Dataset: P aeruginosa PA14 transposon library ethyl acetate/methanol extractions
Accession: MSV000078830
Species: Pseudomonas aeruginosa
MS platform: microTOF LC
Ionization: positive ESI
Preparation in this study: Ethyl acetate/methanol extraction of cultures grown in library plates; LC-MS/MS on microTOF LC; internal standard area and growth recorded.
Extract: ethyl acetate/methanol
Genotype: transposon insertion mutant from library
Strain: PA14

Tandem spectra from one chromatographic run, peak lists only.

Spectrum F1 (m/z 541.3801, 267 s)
strong (>30%): 270.1857 272.2035
medium (5-30%): 271.1898 273.2051 260.1618
weak (<5%): 319.7084 382.6507 339.1880 159.0603 205.0911

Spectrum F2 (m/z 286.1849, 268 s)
strong (>30%): 286.1810 159.0678 198.0913 184.0756
medium (5-30%): 172.0759 175.0623 162.0551 158.0602 183.0678 188.0716

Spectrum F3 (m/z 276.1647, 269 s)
strong (>30%): 274.1824 175.0630
medium (5-30%): 188.0711 176.0669 273.2058 146.0591 189.0732 160.0719
weak (<5%): 147.0667 173.0769

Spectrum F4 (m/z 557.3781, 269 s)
strong (>30%): 270.1845 286.1807 272.2007 288.1876 271.1892
medium (5-30%): 273.2057 287.1850 284.2001 289.2079 198.0860

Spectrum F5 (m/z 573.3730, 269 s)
strong (>30%): 286.1788 288.1936
medium (5-30%): 287.1840 289.1989 198.0899 159.0716 186.0732
weak (<5%): 176.0673 284.2094 273.1712

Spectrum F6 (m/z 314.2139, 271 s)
strong (>30%): 314.2119 159.0663 188.0727
medium (5-30%): 174.0519 184.0745 172.0729 160.0726 187.0938 175.0577 216.1011

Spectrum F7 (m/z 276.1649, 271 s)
strong (>30%): 274.1826 175.0618
medium (5-30%): 188.0709 273.2059 176.0674 147.0665 160.0685
weak (<5%): 189.0750 161.0736 146.0622

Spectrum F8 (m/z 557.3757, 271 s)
strong (>30%): 270.1857 286.1815 272.1983 288.1989 271.1884
medium (5-30%): 287.1862 198.0908 284.2022 173.0779 289.2015

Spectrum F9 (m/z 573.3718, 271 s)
strong (>30%): 286.1817 288.1932 287.1768
medium (5-30%): 289.1907 306.1234 270.1791 284.2155 159.0685 314.2166 184.0723

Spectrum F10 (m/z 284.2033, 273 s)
strong (>30%): 284.1998 159.0675 184.0760 198.0920 175.0632 186.0555 172.0769
medium (5-30%): 183.0676 185.0849 160.0730

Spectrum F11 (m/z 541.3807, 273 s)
strong (>30%): 270.1849 272.2001
medium (5-30%): 273.2045 271.1889

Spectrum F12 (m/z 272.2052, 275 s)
strong (>30%): 272.2035 159.0690
medium (5-30%): 270.1870 172.0766 184.0768 185.0824
weak (<5%): 160.0728 173.0819 186.0889 168.0805
